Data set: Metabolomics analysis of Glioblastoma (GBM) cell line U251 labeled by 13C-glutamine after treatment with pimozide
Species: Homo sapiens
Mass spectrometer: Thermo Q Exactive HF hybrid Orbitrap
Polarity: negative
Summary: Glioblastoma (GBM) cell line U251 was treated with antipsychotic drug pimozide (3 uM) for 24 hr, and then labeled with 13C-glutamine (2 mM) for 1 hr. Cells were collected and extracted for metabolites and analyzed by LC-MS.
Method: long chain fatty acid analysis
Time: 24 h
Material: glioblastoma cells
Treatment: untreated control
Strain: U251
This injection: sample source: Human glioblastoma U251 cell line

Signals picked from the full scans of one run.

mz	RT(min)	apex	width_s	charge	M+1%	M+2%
301.157	8.07	8.4e4	19	-	-	-
399.005	8.07	8.0e4	7	-	-	-
354.201	8.09	7.6e4	29	-	-	-
418.019	8.09	6.4e4	6	-	-	-
353.198	8.10	3.5e5	34	-	-	-
360.276	8.11	8.3e4	5	-	-	-
374.292	8.12	7.9e4	5	-	-	-
235.134	8.14	1.7e5	5	-	-	-
510.284	8.14	7.8e4	3	1	34	-
541.242	8.15	2.2e5	3	1	28	8
524.300	8.15	7.3e4	3	1	37	-
469.365	8.16	2.7e5	3	1	29	-
221.155	8.17	1.2e5	4	1	16	-
364.214	8.17	1.8e5	6	1	23	-
629.342	8.17	7.9e4	3	1	36	-
556.325	8.17	6.2e4	2	1	30	-
558.342	8.17	8.9e4	3	1	28	-
544.326	8.17	1.0e5	3	1	31	-
643.357	8.17	1.0e5	2	1	37	-
587.308	8.19	1.8e5	4	1	33	-
211.088	8.21	1.1e5	5	-	-	-
239.166	8.21	1.1e5	8	-	-	-
284.158	8.22	7.4e4	6	-	-	-
241.181	8.22	4.1e5	6	-	-	-
376.253	8.23	1.4e5	3	-	-	-
431.171	8.24	2.7e5	5	1	31	-
445.187	8.24	2.7e5	5	1	27	-
585.330	8.24	7.3e4	3	1	32	-
378.999	8.24	7.0e4	150	-	-	-
471.744	8.24	7.4e4	3	-	-	-
739.897	8.24	7.4e4	2	-	-	-
738.894	8.24	1.9e5	2	2	84	-
320.191	8.25	2.8e5	6	1	17	-
285.153	8.25	2.3e5	4	-	-	-
253.181	8.25	7.6e4	6	-	-	-
342.229	8.26	7.4e4	8	-	-	-
243.197	8.26	1.3e5	4	1	17	-
425.303	8.27	1.2e5	4	1	25	-
439.318	8.27	9.3e4	4	1	29	-
617.779	8.28	7.7e4	3	2	63	-
524.300	8.28	6.4e4	3	1	33	-
510.284	8.29	7.1e4	3	1	32	-
467.266	8.29	1.7e5	4	1	30	-
376.253	8.31	7.0e4	3	1	30	-
213.150	8.32	3.5e5	6	1	13	-
374.292	8.33	1.4e5	3	1	24	-
360.276	8.33	1.6e5	3	1	21	-
489.212	8.37	8.7e4	4	-	-	-
475.196	8.38	8.5e4	4	-	-	-
311.187	8.38	2.2e5	6	1	18	-
601.783	8.38	1.0e5	3	2	69	-
229.145	8.38	7.3e4	6	-	-	-
267.160	8.38	4.2e5	5	1	18	-
295.155	8.39	1.9e5	8	-	-	-
243.197	8.39	1.3e5	4	-	-	-
627.374	8.40	4.3e5	3	1	35	8
573.329	8.40	1.1e5	5	1	34	-
376.253	8.41	1.5e5	3	1	23	-
396.251	8.41	9.6e4	3	-	-	-
300.218	8.43	1.3e5	15	-	-	-
354.201	8.43	1.3e5	12	-	-	-
361.166	8.44	6.5e4	6	-	-	-
193.124	8.46	1.0e5	5	-	-	-
281.140	8.46	9.2e4	11	-	-	-
467.296	8.46	1.1e5	3	1	31	-
436.271	8.46	1.3e5	3	1	27	-
238.190	8.47	8.6e4	5	-	-	-
575.287	8.47	1.4e5	4	1	35	-
561.271	8.47	1.3e5	4	-	-	-
248.080	8.49	2.5e5	71	-	-	-
437.223	8.49	8.5e4	5	1	25	-
394.237	8.49	7.5e4	3	-	-	-
514.315	8.50	9.1e4	3	1	35	-
528.331	8.50	6.6e4	3	-	-	-
510.284	8.52	1.6e5	3	1	28	-
343.159	8.52	7.6e4	5	-	-	-
524.300	8.52	1.3e5	3	1	32	-
329.247	8.52	6.8e4	3	-	-	-
401.164	8.54	3.3e5	5	1	23	-
295.137	8.54	1.1e5	10	-	-	-
495.261	8.55	1.3e5	4	1	29	-
251.130	8.55	1.6e5	7	1	17	-
242.083	8.55	6.3e4	4	-	-	-
277.145	8.56	1.2e5	11	-	-	-
297.207	8.56	7.7e4	10	-	-	-
283.155	8.56	8.5e4	5	-	-	-
243.197	8.57	1.8e5	4	1	18	-
250.154	8.57	1.0e5	4	-	-	-
297.171	8.58	3.3e5	7	1	18	-
489.213	8.58	3.3e5	4	1	29	-
475.197	8.58	3.3e5	3	1	32	-
302.234	8.58	6.1e4	4	-	-	-
404.302	8.59	2.2e5	3	-	-	-
418.318	8.59	1.8e5	3	1	24	-
425.249	8.59	9.4e4	3	1	29	-
286.185	8.60	2.3e5	9	-	-	-
323.151	8.61	1.2e5	6	-	-	-
355.297	8.61	2.5e5	3	1	23	-
230.185	8.62	1.1e5	3	-	-	-
376.307	8.62	1.7e5	4	1	28	-
